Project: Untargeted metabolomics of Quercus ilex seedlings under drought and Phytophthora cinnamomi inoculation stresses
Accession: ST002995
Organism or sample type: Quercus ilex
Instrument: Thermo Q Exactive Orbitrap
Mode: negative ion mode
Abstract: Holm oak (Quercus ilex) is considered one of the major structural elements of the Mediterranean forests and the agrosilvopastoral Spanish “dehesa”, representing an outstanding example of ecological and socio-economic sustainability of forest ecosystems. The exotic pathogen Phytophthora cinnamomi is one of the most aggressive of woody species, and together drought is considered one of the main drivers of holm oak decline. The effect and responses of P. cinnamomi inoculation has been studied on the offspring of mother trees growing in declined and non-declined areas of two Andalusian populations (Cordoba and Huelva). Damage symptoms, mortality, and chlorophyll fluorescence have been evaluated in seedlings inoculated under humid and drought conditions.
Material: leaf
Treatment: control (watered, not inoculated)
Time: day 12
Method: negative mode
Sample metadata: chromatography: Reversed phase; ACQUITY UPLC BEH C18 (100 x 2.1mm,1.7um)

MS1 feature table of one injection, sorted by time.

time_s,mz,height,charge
481,249.1123,5.1e5,-
481,353.2331,5.0e5,-
481,221.9466,2.5e6,-
481,639.2443,5.4e5,-
482,227.1287,2.7e6,-
482,601.2289,2.5e6,1
482,633.2662,2.1e6,1
482,669.2164,1.1e6,-
482,623.2104,9.3e5,1
482,599.3428,5.7e5,-
483,110.9757,3.9e6,-
483,571.2181,1.5e6,1
483,551.3432,1.1e6,1
484,601.3226,4.5e6,1
484,310.1634,1.5e6,1
484,395.2046,8.8e5,-
484,669.3110,7.2e5,1
484,477.2339,6.9e5,-
484,443.1923,6.6e5,-
484,615.3378,6.2e5,1
484,459.2235,6.0e5,1
484,205.1232,5.0e5,-
485,447.2600,1.7e6,1
485,357.2644,5.9e5,1
485,112.9815,2.6e6,-
485,597.1973,1.2e6,1
486,225.1494,7.0e5,-
486,557.2384,5.1e5,1
486,559.3113,4.9e5,-
487,110.9757,4.1e6,-
487,841.1980,8.4e5,1
487,565.2861,6.2e5,-
488,781.3467,1.7e6,1
488,781.1770,1.2e6,-
488,747.3728,6.7e5,-
488,685.3717,5.5e5,1
488,831.3757,5.2e5,-
490,599.3069,1.3e6,1
490,587.2494,6.7e5,1
490,513.2311,2.3e6,1
490,561.2914,1.5e6,1
490,857.4538,1.3e6,1
490,497.2159,6.0e5,-
490,711.3955,5.3e5,-
492,669.3850,1.6e6,1
492,251.1286,1.0e6,-
492,471.2594,5.5e5,-
493,909.4464,1.5e6,1
493,565.2862,1.1e6,-
493,671.4007,1.1e6,1
493,399.1656,7.9e5,-
494,575.2705,1.5e6,1
494,849.1646,6.0e5,1
494,443.2284,3.4e6,1
494,719.3128,2.0e6,1
494,621.3466,9.3e5,-
494,591.2056,8.7e5,-
494,511.2160,6.0e5,1
494,787.2999,5.7e5,-
495,91.0036,4.4e6,-
495,627.2628,2.3e6,1
495,461.2392,1.1e6,1
495,709.3801,7.4e5,1
496,406.2889,5.1e5,-
496,611.2466,5.0e5,-
497,112.9815,3.0e6,-
497,711.3954,1.8e6,1
498,110.9757,3.9e6,-
498,601.3227,8.6e5,1
498,683.3853,7.2e5,1
499,114.9896,1.7e6,-
499,583.2179,7.5e5,-
500,895.1699,1.3e6,1
500,399.2362,7.4e5,-
501,761.3727,3.6e6,1
501,621.3467,1.7e6,-
501,641.2601,1.2e6,1
501,779.3299,6.4e5,1
501,229.1444,5.9e5,-
502,329.2331,5.0e6,1
502,579.3019,4.2e6,1
502,747.3721,1.4e6,1
502,77.2695,1.1e6,-
502,685.3722,9.6e5,1
502,831.3760,9.2e5,1
502,647.2895,8.6e5,1
502,77.2682,8.5e5,-
502,397.2204,7.0e5,-
502,767.3311,5.4e5,-
502,815.3600,5.0e5,-
503,781.3470,2.0e6,1
503,207.1389,9.1e5,-
503,563.3068,8.3e5,1
503,327.2174,7.7e5,-
503,473.2730,2.0e6,1
503,595.2757,1.7e6,1
503,359.2801,7.6e5,-
504,297.0469,5.2e5,-
505,535.2392,4.0e6,1
505,603.2263,6.7e5,-
506,483.2445,9.2e5,-
507,112.9817,3.0e6,-
507,317.1425,2.2e6,1
507,447.2601,2.1e6,1
508,401.1814,8.0e5,-
508,621.3466,1.9e6,1
508,239.1288,1.5e6,-
508,693.3851,1.3e6,-
508,227.1651,1.2e6,-
509,112.9822,2.6e6,-
509,513.2311,2.1e6,1
509,523.2391,1.7e6,1
509,857.4538,1.5e6,1
509,118.9266,6.9e5,-
510,110.9757,4.3e6,-
510,477.2127,7.6e5,-
510,523.2183,6.3e5,-
511,577.2863,4.0e6,1
511,645.2739,6.9e5,-
512,579.3022,2.3e6,1
512,287.2227,1.2e6,1
512,110.9757,4.4e6,-
512,389.2906,1.1e6,1
512,315.1270,6.0e5,-
512,647.2898,5.1e5,1
513,101.9336,2.9e6,-
513,112.9821,2.8e6,-
513,555.2805,1.7e6,1
514,619.3308,2.4e6,1
514,505.3371,8.3e5,1
514,687.3184,4.9e5,-
515,857.4539,1.0e6,-
515,705.3333,6.1e5,1
515,484.2551,5.2e5,-
516,559.2756,4.9e6,1
516,112.9821,2.4e6,-
516,627.2628,7.5e5,1
516,363.2752,5.4e5,-
516,210.0771,5.1e5,-
516,281.1392,5.0e5,-
517,937.1807,1.9e6,1
517,891.1754,1.4e6,1
517,955.1394,7.1e5,1
517,357.2645,6.7e5,1
517,656.8846,5.8e5,-
517,361.1630,6.7e5,-
518,293.1758,4.8e6,1
518,151.0399,1.4e6,-
518,578.2897,1.1e6,-
518,255.1059,1.1e6,-
519,112.9817,3.2e6,-
519,543.2808,2.1e6,1
519,353.1602,6.4e5,-
519,311.1862,5.4e5,-
520,695.4008,2.4e6,1
520,555.2442,1.7e6,1
520,763.3884,1.2e6,-
520,669.3105,1.0e6,1
521,685.3436,5.0e5,1
521,101.9336,2.8e6,-
521,447.2599,1.8e6,1
521,99.9256,9.6e5,-
521,459.2938,5.4e5,-
522,112.9813,2.8e6,-
522,827.4433,1.6e6,1
522,535.2756,1.0e6,1
523,557.2602,1.0e6,1
523,579.3019,9.1e5,1
523,545.2965,6.7e5,1
524,102.9567,1.0e6,-
524,697.4164,6.6e5,-
525,575.2707,1.6e6,1
526,937.1809,2.7e6,1
526,511.2542,2.1e6,1
526,549.3275,9.6e5,1
526,99.9256,9.3e5,-
526,891.1753,6.5e5,1
526,955.1388,6.5e5,-
526,579.2423,5.0e5,-
526,110.9757,4.6e6,-
526,645.2738,2.4e6,1
526,531.2795,6.6e5,-
526,713.2610,6.5e5,-
526,845.1690,6.2e5,-
526,629.2572,5.4e5,-
527,78.9590,2.0e6,-
528,447.2601,1.2e6,-
528,243.1600,1.0e6,-
529,194.0821,1.7e6,-
529,827.4434,1.2e6,-
529,308.0749,6.1e5,-
530,549.2549,2.6e6,1
530,102.9567,1.2e6,-
531,112.9818,3.0e6,-
531,212.9107,1.7e6,-
531,456.2188,8.9e5,-
531,390.2941,6.6e5,-
532,101.9337,3.1e6,-
532,695.4007,1.4e6,1
532,557.2960,1.3e6,1
532,313.2382,5.5e5,-
532,763.3885,5.4e5,-
533,110.9757,5.1e6,-
533,391.3064,3.6e6,1
533,543.2807,2.4e6,1
533,114.9339,1.1e6,-
533,390.9011,8.5e5,-
534,117.9286,2.7e6,-
534,827.4431,2.3e6,1
534,151.0399,1.4e6,-
534,459.2022,8.5e5,1
534,895.4309,7.1e5,1
535,91.0036,3.7e6,-
535,445.2441,4.2e6,1
535,573.2549,8.9e5,1
536,907.4308,2.4e6,1
536,447.2603,7.4e5,-
536,975.4184,4.9e5,-
537,112.9822,2.9e6,-
537,395.2434,8.3e5,-
537,118.9266,6.3e5,-
538,389.2906,4.2e6,1
538,543.2807,3.3e6,1
538,579.3017,1.9e6,1
538,611.2684,8.7e5,1
538,509.2361,8.2e5,-
538,647.2892,5.8e5,-
539,317.1425,3.1e6,1
539,927.4050,2.2e6,1
539,893.4303,2.0e6,1
539,977.4339,1.9e6,1
539,457.2782,1.5e6,1
539,831.4300,9.8e5,1
539,913.3896,8.6e5,1
539,93.6100,6.8e5,-
539,971.4163,6.5e5,1
539,961.4181,6.4e5,1
539,695.4007,6.3e5,-
539,93.6082,6.0e5,-
539,331.2487,1.2e6,-
540,337.2382,5.9e5,-
541,561.2811,9.1e5,-
541,695.2504,7.4e5,1
541,611.2473,6.6e5,-
542,412.9662,1.8e6,-
542,335.2226,1.6e6,1
542,151.0399,1.3e6,-
542,535.2754,8.4e5,1
542,368.9762,6.6e5,-
543,91.0036,3.7e6,-
543,112.9814,3.1e6,-
543,907.4308,2.0e6,1
543,280.8980,7.7e5,-
544,154.9735,4.6e6,-
544,893.4303,1.7e6,1
544,927.4047,1.4e6,-
544,693.3851,1.1e6,-
544,761.3726,8.5e5,-
544,446.2675,5.9e5,-
544,913.3892,5.8e5,-
544,795.4507,5.6e5,-
544,93.6082,5.2e5,-
544,603.2655,1.3e6,1
544,978.4372,1.0e6,-
544,93.4967,9.4e5,-
544,91.4602,7.0e5,-
544,204.9705,6.1e5,-
545,627.2631,4.8e6,1
545,513.2679,9.7e5,1
545,535.3481,5.2e5,-
546,445.2441,1.7e6,1
546,645.2219,7.4e5,1
546,695.2503,6.3e5,-
546,513.2313,5.8e5,1
547,629.2791,1.6e6,1
547,99.9256,9.7e5,-
547,745.3780,7.3e5,-
548,763.3883,3.5e6,1
548,679.4059,1.6e6,1
548,747.3957,1.3e6,1
548,781.3470,9.9e5,1
548,339.2537,5.8e5,-
550,269.1216,3.4e6,1
550,349.2148,2.8e6,-
550,693.3852,1.5e6,1
550,309.2069,1.3e6,1
550,351.2116,8.3e5,-
551,112.9819,2.9e6,-
551,78.9590,1.8e6,-
553,110.9757,5.1e6,-
553,763.3883,3.3e6,1
553,781.3471,9.2e5,-
553,118.9266,6.1e5,-
553,311.2225,5.1e5,-
554,825.4640,4.5e6,1
554,893.4512,1.4e6,1
554,239.0672,1.3e6,-
555,101.9337,3.4e6,-
555,575.3065,5.1e5,1
556,78.9590,1.8e6,-
557,233.1545,2.1e6,1
558,248.0798,1.3e6,-
558,102.9567,1.2e6,-
559,98.9391,9.9e5,-
561,184.9158,1.1e6,-
561,99.9256,1.1e6,1
562,269.1311,4.2e6,1
562,387.2862,1.3e6,-
562,629.2788,1.3e6,1
562,679.4055,5.9e5,-
563,266.9188,2.8e6,-
563,555.3297,2.5e6,1
563,623.3174,1.2e6,-
563,341.2693,1.1e6,1
564,427.2333,1.1e6,1
566,893.4516,2.5e6,1
566,113.0242,7.3e5,-
566,911.4099,6.5e5,1
566,961.4395,5.2e5,-
569,101.9337,3.4e6,-
569,283.1372,1.8e6,1
569,277.1443,6.2e5,-
569,367.1911,5.2e5,-
569,113.0256,5.0e5,-
572,102.9567,1.2e6,-
572,118.9266,5.9e5,-
573,101.9337,3.8e6,-
573,112.9814,3.2e6,-
573,112.9821,2.8e6,-
575,112.9896,3.0e6,-
575,422.3274,2.6e6,-
575,110.9757,5.1e6,-
577,112.9814,3.3e6,-
577,313.2382,1.5e6,-
578,112.9822,3.0e6,-
578,221.1545,2.0e6,-
579,315.2538,6.1e5,-
580,291.1965,9.3e5,1
582,198.9315,9.7e5,-
583,361.1994,3.0e6,1
583,269.1310,1.2e6,-
583,429.1867,1.2e6,1
584,112.9814,3.4e6,-
585,471.3475,9.5e5,-
587,78.9590,1.8e6,-
588,250.1447,5.1e6,-
588,99.9257,1.1e6,-
588,511.2484,6.0e5,-
588,114.9896,1.9e6,-
588,669.3489,1.7e6,1
588,98.9391,1.2e6,-
588,102.9567,1.2e6,-
588,320.8906,5.1e5,-
590,396.8905,5.6e5,-
591,271.2278,5.6e5,-
592,112.9816,3.4e6,-
592,102.9567,1.3e6,-
593,365.1400,1.3e6,1
593,238.9315,5.4e5,-
596,492.3542,6.4e5,-
596,295.2276,2.7e6,1
597,450.3587,6.1e5,-
597,104.9538,5.5e5,-
599,669.3489,1.2e6,1
600,99.9256,1.1e6,-
601,857.3398,2.4e6,1
601,197.9631,9.3e5,-
601,925.3273,7.7e5,-
601,773.3365,8.8e5,-
602,265.1477,1.5e6,-
603,101.9337,4.1e6,-
603,131.9442,2.1e6,-
604,112.9816,3.1e6,-
605,613.2805,1.6e6,1
605,630.3020,1.3e6,-
606,154.9735,2.9e6,-
606,857.3397,2.1e6,-
606,152.9780,6.5e5,-
606,204.9704,5.3e5,-
607,166.9936,5.0e6,-
607,474.2624,4.3e6,1
607,365.2306,1.6e6,-
607,527.2857,8.0e5,-
607,295.2274,5.0e5,-
608,517.3531,2.2e6,1
608,539.3351,2.1e6,1
608,607.3223,1.1e6,-
608,241.0720,6.3e5,-
608,118.9265,5.2e5,-
610,333.1351,5.1e6,1
610,112.9815,4.0e6,-
610,401.1224,2.0e6,-
610,102.9319,1.2e6,-
610,128.9496,1.0e6,-
610,469.1098,9.6e5,-
610,116.9208,8.2e5,-
610,537.0972,5.3e5,-
610,695.2869,2.1e6,1
610,611.2833,1.5e6,-
610,98.9391,1.3e6,-
